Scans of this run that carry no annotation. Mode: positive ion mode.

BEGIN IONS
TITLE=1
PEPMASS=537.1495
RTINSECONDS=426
355.0703 100
223.0633 50
371.1025 45
207.0323 44
225.0433 39
266.9985 33
299.0619 32
285.0098 29
356.0703 29
281.0501 26
191.0003 23
357.0691 21
372.1037 14
209.0131 9
224.0650 9
250.9692 9
248.9885 8
373.0944 8
END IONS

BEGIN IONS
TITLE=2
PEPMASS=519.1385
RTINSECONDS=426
299.0633 100
281.0506 63
344.9773 49
149.0452 44
300.0642 33
147.0658 27
283.0298 24
265.0195 21
415.0437 21
248.9909 20
167.0567 19
239.0968 17
359.0313 16
225.0416 15
190.9983 14
99.0800 12
326.9642 11
301.0577 10
END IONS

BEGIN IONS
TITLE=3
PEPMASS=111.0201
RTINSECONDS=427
88.0035 100
78.9983 49
97.0102 30
89.0022 24
98.0054 21
93.0021 18
100.0135 14
87.0023 14
109.0177 12
83.9955 11
98.9977 10
96.0111 10
84.9472 7
106.0126 7
92.0006 6
78.0007 6
82.9959 6
79.9960 5
END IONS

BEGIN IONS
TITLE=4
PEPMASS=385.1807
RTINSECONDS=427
223.0652 100
207.0309 51
123.0404 50
191.0013 48
225.0427 42
383.3121 35
209.0075 35
299.0621 34
385.1811 27
383.1727 22
281.0589 18
121.0635 18
137.0600 17
161.1560 17
248.9882 16
227.0234 15
85.1004 14
218.0793 14
END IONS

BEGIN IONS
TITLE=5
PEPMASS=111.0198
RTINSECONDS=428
78.9984 100
88.0041 91
97.0082 71
87.0031 32
97.9997 29
106.0150 24
77.9973 16
100.0135 15
93.0014 11
84.9931 11
79.9965 11
83.9980 9
98.9969 7
89.0048 7
83.8788 7
108.0108 5
93.9972 5
84.0300 4
END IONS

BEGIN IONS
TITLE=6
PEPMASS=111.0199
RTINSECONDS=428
88.0038 100
97.0084 87
78.9979 54
100.0133 43
98.0065 32
87.0049 24
98.9977 16
106.0144 16
77.9985 16
99.0133 15
101.0105 15
84.9945 13
89.0019 11
79.9998 11
83.9971 10
90.0024 7
109.0095 6
106.1392 5
END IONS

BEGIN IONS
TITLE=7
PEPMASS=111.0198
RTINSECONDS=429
97.0094 100
88.0042 96
78.9986 65
98.0019 43
87.0033 33
89.0004 33
79.9965 29
100.0145 27
106.0154 25
98.9964 22
83.9987 21
93.0002 21
82.9957 11
109.0178 10
109.0760 8
77.9972 6
107.0102 6
99.9950 5
END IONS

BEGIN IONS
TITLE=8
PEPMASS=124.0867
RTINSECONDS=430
124.0855 100
116.9700 29
115.9616 15
83.9372 9
98.9616 9
83.0478 8
96.0827 8
116.9273 7
79.0553 7
99.9491 6
84.9551 5
END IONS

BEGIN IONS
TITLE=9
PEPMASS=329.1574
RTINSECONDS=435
329.1546 100
183.0647 51
137.0571 42
327.1471 34
123.0424 32
123.0781 26
256.1187 25
83.0751 24
139.0803 23
145.0909 22
81.0682 21
202.8716 21
193.0844 21
250.1299 21
109.1020 20
107.0845 19
149.9672 18
255.0934 17
END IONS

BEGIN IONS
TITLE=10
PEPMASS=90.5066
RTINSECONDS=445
88.0044 100
83.9954 38
87.0074 22
79.9964 15
80.9981 15
84.9437 15
END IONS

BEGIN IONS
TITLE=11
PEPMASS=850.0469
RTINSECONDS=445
807.9981 100
809.0031 16
227.9262 12
245.9373 9
248.9193 9
675.9807 7
810.0024 7
187.9446 7
563.9704 7
850.0468 6
123.0401 6
137.0578 6
175.9894 5
164.9590 5
544.9559 5
369.1889 5
680.2280 5
319.9319 5
END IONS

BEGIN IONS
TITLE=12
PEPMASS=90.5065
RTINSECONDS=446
88.0042 100
87.0032 27
78.9985 19
89.0017 11
77.9990 7
85.0105 6
83.9841 5
82.9965 4
END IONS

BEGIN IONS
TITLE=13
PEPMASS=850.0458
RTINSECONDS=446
808.0034 100
245.9342 19
809.0012 16
227.9281 10
850.0453 10
320.9266 8
237.1128 7
583.9675 7
433.1880 7
359.9463 7
847.4254 7
223.0914 7
543.9562 7
435.3268 6
226.9133 6
247.9348 6
460.2475 6
233.9100 6
END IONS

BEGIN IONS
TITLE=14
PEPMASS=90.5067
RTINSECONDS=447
88.0036 100
77.9983 30
79.9966 26
84.0035 12
89.0019 11
78.9955 9
84.9455 9
END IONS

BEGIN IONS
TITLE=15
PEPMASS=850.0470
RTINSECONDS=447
808.0010 100
245.9362 19
248.9186 16
228.9073 15
675.9841 14
809.0363 12
227.9267 11
232.9182 6
357.1475 6
411.0924 6
359.9393 6
850.0392 6
271.1624 6
319.9294 6
119.0878 6
161.0309 5
485.0696 5
370.9756 5
END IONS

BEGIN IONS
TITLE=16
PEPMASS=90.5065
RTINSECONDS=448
88.0039 100
78.9986 42
89.0014 30
77.9982 21
87.0019 11
80.9384 10
79.9957 8
84.9964 8
END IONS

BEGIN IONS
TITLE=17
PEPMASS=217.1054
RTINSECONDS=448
217.1056 100
133.9292 46
190.9999 14
135.9225 13
102.9489 12
115.9624 11
201.1269 11
126.9697 9
95.0467 7
144.9849 5
END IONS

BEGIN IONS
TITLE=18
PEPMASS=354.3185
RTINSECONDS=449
331.3014 100
313.2910 73
77.0055 49
295.2870 42
131.0883 41
113.0797 37
147.0852 29
332.3087 25
209.0768 20
314.2943 19
111.0631 18
167.1261 18
129.0735 17
207.1004 16
191.9711 16
123.0465 15
242.0992 15
285.2597 15
END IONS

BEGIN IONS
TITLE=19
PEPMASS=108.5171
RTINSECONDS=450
87.0041 100
77.9961 37
96.0089 29
98.0098 29
83.9948 22
END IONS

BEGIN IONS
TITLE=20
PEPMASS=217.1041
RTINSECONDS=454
217.1049 100
133.9285 54
89.9385 15
173.0833 15
135.9223 13
174.9563 13
152.9304 13
211.8775 13
112.0741 12
148.9878 11
156.9756 10
192.8753 10
169.9550 9
180.9896 7
END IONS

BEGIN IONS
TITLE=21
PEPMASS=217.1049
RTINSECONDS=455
217.1050 100
181.0858 13
133.9289 12
137.0971 11
159.1107 10
159.0999 10
178.0760 9
161.0656 9
173.0139 9
115.0282 9
135.9256 8
134.0714 8
174.0562 7
127.9755 6
94.9033 5
END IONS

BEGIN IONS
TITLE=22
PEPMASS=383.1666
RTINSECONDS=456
381.1892 100
123.0399 33
381.1542 29
383.1653 27
95.0449 26
293.1473 25
209.0773 23
165.0907 22
253.1019 21
181.0796 21
99.0432 16
363.1815 14
121.0638 14
177.0885 14
191.0652 14
208.0956 14
163.0731 13
227.0453 13
END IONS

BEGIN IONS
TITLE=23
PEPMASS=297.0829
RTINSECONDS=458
281.0528 100
267.0038 55
295.1513 52
295.1843 29
191.0003 25
248.9874 25
123.0399 23
283.0445 23
181.0858 22
295.1125 22
249.9902 18
282.0588 17
196.1018 16
137.0587 14
225.0443 14
256.9108 14
265.0262 14
152.9980 13
END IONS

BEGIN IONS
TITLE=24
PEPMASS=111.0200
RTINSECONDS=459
88.0043 100
78.9987 51
97.0085 46
98.0010 34
89.0013 18
87.0031 18
106.0158 18
100.0111 12
83.9961 10
84.9930 9
79.9961 9
82.9970 7
77.9978 7
93.0014 7
107.0119 6
96.0085 6
98.9614 4
89.9998 4
END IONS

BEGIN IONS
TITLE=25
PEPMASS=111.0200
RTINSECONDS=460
88.0044 100
97.0090 68
78.9986 56
98.0022 30
106.0142 21
100.0116 15
79.9955 11
109.0154 10
98.9969 8
87.0041 8
89.0009 7
91.0081 6
77.9956 6
83.9966 6
93.0023 5
94.0001 5
96.0101 4
83.9701 4
END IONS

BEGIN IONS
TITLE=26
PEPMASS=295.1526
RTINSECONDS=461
281.0533 100
295.1505 47
293.1709 45
111.0823 32
249.0004 28
123.0409 28
205.0144 27
282.0531 25
283.0323 25
207.0329 24
265.0201 23
123.0789 22
97.0640 20
236.1367 16
210.0052 16
266.9968 16
249.9902 15
109.1003 14
END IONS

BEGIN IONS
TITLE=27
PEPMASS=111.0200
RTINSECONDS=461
88.0046 100
97.0090 69
98.0012 38
78.9986 34
83.9962 33
89.0015 22
106.0147 18
100.0108 16
79.9959 14
87.0051 9
98.9953 6
101.0107 5
93.0027 4
90.0023 4
84.9456 3
107.0108 3
78.0091 3
82.9953 3
END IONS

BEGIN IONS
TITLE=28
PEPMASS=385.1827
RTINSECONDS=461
225.0434 100
190.9996 95
123.0419 85
223.0636 81
385.1822 66
207.0320 65
137.0574 64
197.0798 61
299.0590 51
281.0504 48
255.1181 40
383.2083 30
167.0556 28
121.0636 25
175.1433 22
267.1155 22
149.0429 21
123.0843 20
END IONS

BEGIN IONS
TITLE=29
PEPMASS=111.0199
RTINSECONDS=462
97.0096 100
88.0038 100
78.9986 80
98.0019 36
89.0023 26
83.9965 25
79.9956 13
87.0041 12
101.0120 7
109.0167 7
93.9993 6
106.0149 6
100.0110 6
90.0005 5
98.9595 5
80.9958 4
99.0021 4
84.9446 4
END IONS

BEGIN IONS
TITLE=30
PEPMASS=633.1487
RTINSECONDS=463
633.1508 100
371.1107 6
329.1604 4
301.0603 4
357.0687 4
631.3297 4
372.0854 3
137.0589 3
369.1826 3
263.1313 3
225.0502 3
195.0936 2
355.0826 2
401.1865 2
267.0153 2
327.1903 2
373.1044 2
113.0588 2
END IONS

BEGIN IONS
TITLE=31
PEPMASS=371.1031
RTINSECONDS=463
355.0733 100
285.0107 64
369.1908 50
266.9966 32
356.0697 29
248.9908 27
123.0409 26
250.9666 23
278.9675 22
179.1026 18
369.1500 16
91.0558 14
147.0694 14
299.0585 14
165.0529 14
137.0581 12
286.0063 12
123.0804 12
END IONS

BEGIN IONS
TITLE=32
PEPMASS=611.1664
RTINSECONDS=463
355.0698 100
371.1028 73
223.0644 58
266.9986 37
285.0087 36
225.0444 34
207.0318 33
356.0703 27
191.0014 26
372.1022 24
609.3624 23
281.0535 20
299.0630 20
357.0648 20
268.9950 16
265.0182 15
224.0626 15
373.0939 14
END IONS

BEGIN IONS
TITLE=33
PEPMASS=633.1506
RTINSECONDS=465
633.1514 100
357.0676 6
373.1014 4
355.0709 2
371.1012 2
372.1030 2
223.0651 2
374.1027 2
267.0003 1
299.0683 1
356.0711 1
225.0600 1
358.0687 1
301.0590 1
431.0922 1
281.0514 1
447.1144 1
207.0320 1
END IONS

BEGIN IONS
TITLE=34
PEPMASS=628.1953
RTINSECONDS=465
371.1010 100
355.0697 84
207.0324 77
223.0639 66
299.0605 53
225.0426 52
267.0005 45
281.0525 44
372.1026 34
285.0095 34
356.0739 32
190.9997 31
224.0650 29
297.0827 25
357.0740 21
226.0442 17
250.9662 15
265.0212 15
END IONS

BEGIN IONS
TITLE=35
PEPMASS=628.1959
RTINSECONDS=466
207.0328 100
355.0703 95
371.1007 93
123.0421 74
267.0000 73
281.0507 66
223.0646 57
197.0756 45
329.1601 33
225.0435 30
253.1034 29
625.3359 29
225.0631 28
285.0135 27
429.0894 25
239.0907 24
298.0904 24
95.0865 23
END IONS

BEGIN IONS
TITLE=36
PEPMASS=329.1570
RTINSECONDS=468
329.1571 100
255.1263 19
80.0234 15
137.0589 15
197.0768 15
296.9407 13
153.1313 13
125.0206 12
123.0400 11
156.9984 11
138.0652 10
231.8599 10
163.0735 10
230.8877 10
182.0274 9
81.0311 9
171.1350 9
213.1124 9
END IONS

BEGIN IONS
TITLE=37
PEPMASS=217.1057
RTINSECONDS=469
217.1051 100
116.9725 14
97.0651 14
134.9331 11
153.9367 11
100.9585 11
192.9734 11
85.1003 11
203.0227 11
174.9567 10
101.0572 9
98.0730 8
123.0799 6
133.9244 4
110.8959 4
END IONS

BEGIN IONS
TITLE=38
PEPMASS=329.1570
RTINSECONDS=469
329.1541 100
137.0576 29
327.1351 28
255.1143 22
327.1765 20
123.0405 18
245.8804 17
253.1034 16
85.0275 16
155.1126 15
207.1264 15
99.0432 14
125.0203 13
193.0860 13
181.0824 12
97.0639 11
127.0756 11
139.0711 11
END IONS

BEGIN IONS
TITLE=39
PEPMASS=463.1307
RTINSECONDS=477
223.0624 100
299.0632 94
191.0011 61
207.0321 57
225.0418 48
355.0629 42
209.0225 33
281.0485 28
461.2448 28
282.0515 22
167.0566 22
227.0347 21
267.0206 21
266.0171 21
267.0065 20
285.0031 20
174.9898 19
192.9894 19
END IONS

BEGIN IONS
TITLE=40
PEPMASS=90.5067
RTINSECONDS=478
88.0041 100
78.9980 29
83.9972 18
89.0025 8
87.0017 4
END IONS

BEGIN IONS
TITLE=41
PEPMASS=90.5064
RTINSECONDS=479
88.0039 100
89.0004 22
83.9964 19
79.0004 16
77.9979 11
END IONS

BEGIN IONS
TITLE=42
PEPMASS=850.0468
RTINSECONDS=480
808.0005 100
808.9957 17
245.9368 16
675.9683 14
228.9128 11
227.9253 11
123.0397 11
225.9282 11
230.9247 10
223.0986 10
229.9158 9
847.5814 8
401.1837 7
563.9631 7
183.0706 7
490.4089 7
695.9939 6
846.4348 6
END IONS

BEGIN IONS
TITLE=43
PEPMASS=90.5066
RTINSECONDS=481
88.0039 100
78.9983 66
87.0039 23
89.0005 19
83.9957 18
77.9974 10
82.9965 10
84.9943 10
END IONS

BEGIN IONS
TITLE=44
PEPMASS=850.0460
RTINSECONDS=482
808.0020 100
123.0420 20
850.0474 17
227.9241 16
563.9669 15
808.9922 15
675.9814 12
236.9603 12
228.9076 10
337.9407 8
197.0797 7
543.9557 6
237.1062 6
248.9181 6
487.2139 6
250.9156 6
255.1181 6
459.2100 6
END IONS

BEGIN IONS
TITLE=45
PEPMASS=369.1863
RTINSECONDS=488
285.0126 100
367.1698 92
121.0649 71
295.1542 71
137.0557 71
99.0417 66
123.0780 57
235.0952 57
237.1124 55
123.0415 49
221.1157 49
177.0861 45
253.1047 44
221.1415 41
355.0646 41
177.1308 40
190.0066 40
367.2199 39
END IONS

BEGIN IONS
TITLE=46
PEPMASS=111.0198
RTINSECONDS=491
88.0034 100
97.0094 60
78.9983 56
98.0029 28
106.0141 27
100.0132 25
79.9962 23
89.0024 22
83.9969 18
84.9451 7
98.9590 5
77.9980 4
101.0117 3
109.0179 3
105.9903 3
80.9945 3
91.0044 3
87.0022 2
END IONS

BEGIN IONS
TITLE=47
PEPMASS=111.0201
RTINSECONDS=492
88.0035 100
78.9983 47
97.0096 45
100.0141 27
79.9955 18
109.0180 17
89.0014 15
106.0150 13
83.9962 12
98.0006 9
107.0125 8
82.9956 6
84.9458 5
89.9990 3
91.9862 3
93.0051 3
92.0056 3
98.9949 3
END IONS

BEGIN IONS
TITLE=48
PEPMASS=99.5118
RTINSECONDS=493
97.0083 100
88.0035 45
98.0027 37
78.9993 27
93.0019 24
89.0028 23
83.9971 16
89.9989 14
97.9869 13
79.9959 13
85.9933 12
END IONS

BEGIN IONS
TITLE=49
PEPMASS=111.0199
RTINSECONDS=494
88.0038 100
97.0091 71
78.9980 52
98.0004 38
106.0138 24
89.0023 17
83.9978 13
100.0110 11
87.0033 10
79.9951 9
98.9981 9
107.0127 9
109.0182 8
84.9950 6
93.0009 4
91.9475 3
91.0085 3
111.0230 3
END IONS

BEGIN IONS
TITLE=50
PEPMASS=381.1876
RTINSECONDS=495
381.1839 100
255.1234 35
235.1353 33
99.0411 28
209.0817 27
293.1351 26
303.1520 26
341.0532 25
165.0509 23
193.0933 23
287.2714 22
221.0819 21
379.2058 21
114.0864 21
179.1071 21
95.0507 20
95.0870 20
307.1514 20
END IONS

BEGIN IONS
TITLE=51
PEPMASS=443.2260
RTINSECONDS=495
123.0406 100
443.2249 92
251.1259 42
441.2127 42
237.1073 41
283.1156 37
295.1531 36
181.0837 34
359.0331 33
209.0715 31
235.1310 30
177.0885 26
97.0650 24
192.1416 24
352.6885 24
113.0590 21
268.9760 21
369.1960 21
END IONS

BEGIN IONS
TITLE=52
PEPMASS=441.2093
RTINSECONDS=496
123.0399 100
441.2107 49
137.0563 30
197.0782 27
439.2295 19
81.0721 19
179.1095 18
164.0823 17
155.1126 16
209.0858 16
121.0674 16
119.0827 16
239.0482 16
181.0457 14
173.0140 14
194.0901 14
297.1175 13
153.9895 12
END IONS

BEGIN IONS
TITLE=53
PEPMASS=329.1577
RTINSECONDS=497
329.1546 100
137.0559 43
255.1193 32
123.0417 24
327.1383 19
113.0633 18
97.0639 16
198.0822 16
197.0801 15
125.0965 14
107.0869 11
228.8447 11
176.8881 11
327.3439 11
132.0071 10
152.0764 10
183.0552 10
124.0895 9
END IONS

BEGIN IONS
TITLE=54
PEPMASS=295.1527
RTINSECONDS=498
281.0500 100
295.1531 92
293.1348 61
293.1747 61
266.9980 43
265.0224 40
283.0360 38
165.0862 38
109.1040 35
191.0034 33
237.1109 32
163.0701 29
137.1030 23
268.0000 23
137.0538 22
153.1037 22
93.0680 21
223.0975 21
END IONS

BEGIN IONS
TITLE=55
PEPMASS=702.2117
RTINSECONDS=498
371.0992 100
223.0631 71
225.0412 71
207.0340 67
266.9994 66
281.0507 62
355.0708 55
299.0617 53
372.1010 52
285.0096 48
429.0932 46
297.0852 36
445.1182 33
341.0224 29
356.0680 28
149.0432 25
373.0920 25
430.0897 23
END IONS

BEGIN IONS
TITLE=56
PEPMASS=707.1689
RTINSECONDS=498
707.1703 100
373.1002 7
356.0690 4
299.0634 4
355.0681 3
447.1133 3
208.0308 3
123.0409 3
223.0614 3
431.0925 3
371.0989 3
429.0907 3
227.0367 3
266.9953 2
207.0325 2
446.1171 2
209.0256 2
269.0005 2
END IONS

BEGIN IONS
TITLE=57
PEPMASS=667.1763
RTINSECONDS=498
359.0312 100
429.0917 88
430.0884 46
149.0447 45
355.0705 44
431.0862 37
147.0654 33
341.0202 32
207.0312 31
239.0958 29
225.0426 28
356.0687 26
221.0818 23
266.9993 22
285.0106 20
299.0607 19
324.9827 18
148.0665 17
END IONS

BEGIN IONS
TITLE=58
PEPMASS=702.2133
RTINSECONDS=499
371.1038 100
207.0296 86
429.0912 78
355.0705 78
281.0532 77
299.0605 69
223.0618 50
372.1028 45
445.1146 44
267.0020 40
265.0173 39
297.0840 34
225.0435 33
359.0257 30
285.0106 28
224.0650 26
282.0487 25
430.0879 25
END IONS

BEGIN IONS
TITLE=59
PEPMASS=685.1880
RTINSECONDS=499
355.0694 100
223.0647 77
371.1028 70
207.0313 68
429.0924 63
225.0424 60
359.0262 47
266.9981 45
430.0921 43
341.0172 42
299.0616 38
147.0671 35
445.1188 32
123.0417 31
356.0666 30
285.0069 30
431.0877 27
281.0483 26
END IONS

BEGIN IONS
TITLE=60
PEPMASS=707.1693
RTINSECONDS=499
707.1677 100
329.1671 12
373.1062 9
195.1007 9
403.1900 8
341.1663 8
255.1195 7
267.1176 7
705.3771 6
143.9633 6
431.0919 6
193.0818 6
147.0659 6
227.0329 5
250.2663 5
704.3621 5
123.0391 5
285.0030 5
END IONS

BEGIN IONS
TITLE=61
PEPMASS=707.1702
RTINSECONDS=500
707.1664 100
181.0835 24
401.1807 23
137.0565 22
123.0411 20
373.1052 17
231.0927 16
579.9849 15
279.1610 14
239.1033 14
705.4676 14
372.1007 14
211.0922 14
267.1225 13
403.3136 13
255.1204 12
403.1846 12
431.0831 11
END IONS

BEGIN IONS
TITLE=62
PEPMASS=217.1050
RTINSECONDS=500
217.1038 100
133.9287 19
76.9348 8
177.9215 7
124.0842 6
176.9586 6
174.0905 6
175.1117 6
201.8264 6
162.9775 5
145.0139 5
165.9737 5
198.0987 5
82.0631 4
159.9528 4
198.1545 4
186.9866 3
144.0981 3
END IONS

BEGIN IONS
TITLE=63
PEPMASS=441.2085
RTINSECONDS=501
123.0408 100
311.1456 81
439.2351 70
441.2059 64
137.0576 52
253.1001 40
439.1939 36
111.0424 31
267.1152 30
312.1504 27
151.0747 26
255.1193 26
171.1016 25
195.0967 25
167.0697 24
327.1480 23
175.0687 22
180.0992 20
END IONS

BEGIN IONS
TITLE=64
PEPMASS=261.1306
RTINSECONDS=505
261.1313 100
183.1012 17
83.0843 13
153.1279 12
259.1130 9
189.9901 7
79.0436 7
174.1411 7
229.0358 5
125.0593 5
225.0399 4
194.0087 4
END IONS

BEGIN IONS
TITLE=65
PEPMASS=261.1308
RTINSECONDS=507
261.1309 100
99.0848 8
232.0353 7
213.9411 7
95.0473 6
155.0697 6
225.1135 6
170.9240 6
186.1152 6
124.0847 6
242.0596 6
95.0849 5
113.0552 5
148.9725 5
139.0718 5
232.9535 4
118.9722 3
218.9832 3
END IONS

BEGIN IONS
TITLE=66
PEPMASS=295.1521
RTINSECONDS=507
295.1526 100
293.1724 40
293.1401 29
123.0425 20
179.0706 16
237.1071 15
283.0323 14
99.0456 13
248.9951 13
265.0298 13
125.0194 12
235.1258 12
267.0038 12
223.0952 11
137.0929 11
195.0990 10
293.2124 10
231.9552 9
END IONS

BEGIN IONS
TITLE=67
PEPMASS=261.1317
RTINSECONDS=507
261.1299 100
168.1026 10
124.0729 9
224.1047 9
145.1013 9
233.0260 8
209.0234 8
205.1171 7
183.0782 7
252.9096 7
116.0723 6
183.9720 6
178.9621 5
213.9898 5
219.8879 5
189.9834 4
END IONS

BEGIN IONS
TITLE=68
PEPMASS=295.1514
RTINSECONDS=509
295.1508 100
293.1711 67
293.1368 60
221.1157 40
281.0536 39
123.0410 36
237.1091 31
283.0343 23
266.9998 22
265.0150 19
225.0438 19
248.9913 18
123.0808 17
139.0717 15
181.0857 15
186.0075 15
265.1466 14
79.0534 13
END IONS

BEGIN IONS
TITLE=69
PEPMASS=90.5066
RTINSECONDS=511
88.0045 100
78.9988 56
89.0018 13
84.9436 11
END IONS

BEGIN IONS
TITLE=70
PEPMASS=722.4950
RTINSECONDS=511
685.4384 100
663.4558 60
495.2650 38
686.4364 32
607.3868 29
327.0766 25
664.4590 23
439.2081 22
383.1447 14
496.2740 14
123.0423 13
608.3877 10
255.1217 9
551.3284 8
123.0793 8
99.0445 7
440.2085 7
251.0432 7
END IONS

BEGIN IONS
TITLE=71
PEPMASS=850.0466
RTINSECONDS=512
808.0018 100
850.0461 14
228.9097 13
227.9271 12
809.0087 12
197.0781 11
675.9890 11
248.9180 9
123.0418 9
209.0790 8
655.9885 7
847.4125 6
563.9656 6
245.9359 6
293.1429 6
232.9234 5
137.0579 5
255.1207 5
END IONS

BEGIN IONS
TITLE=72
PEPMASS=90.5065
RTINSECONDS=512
88.0045 100
83.9958 37
78.9991 27
89.0063 7
88.1218 5
84.9461 4
END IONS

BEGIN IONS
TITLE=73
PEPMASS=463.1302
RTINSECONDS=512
281.0490 100
223.0653 94
191.0013 72
207.0300 70
225.0452 64
300.0627 54
355.0656 45
299.0629 44
461.2337 38
248.9863 24
209.0267 23
265.0212 21
297.0851 19
123.1149 19
123.0489 18
167.0555 18
227.0288 18
461.3241 17
END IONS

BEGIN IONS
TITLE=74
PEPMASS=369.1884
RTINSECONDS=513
369.1880 100
367.1784 55
181.0859 46
123.0434 42
285.0084 42
179.0666 34
155.1090 32
355.0666 32
191.1872 28
115.0729 26
196.0753 25
183.0663 25
124.0455 24
312.3788 23
209.0776 22
307.1876 22
135.0407 22
75.0490 21
END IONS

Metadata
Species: Eggerthella lenta
MS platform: maXis
Preparation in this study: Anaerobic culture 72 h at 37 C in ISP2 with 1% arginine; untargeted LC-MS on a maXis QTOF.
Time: 72 h
Setting: anaerobic, 37 C
Method: maXis
Strain: CC82BHI2
Medium: ISP2 with 1% arginine
Data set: UCSF E lenta cultures of 30 isolates
Keywords: culture
Repository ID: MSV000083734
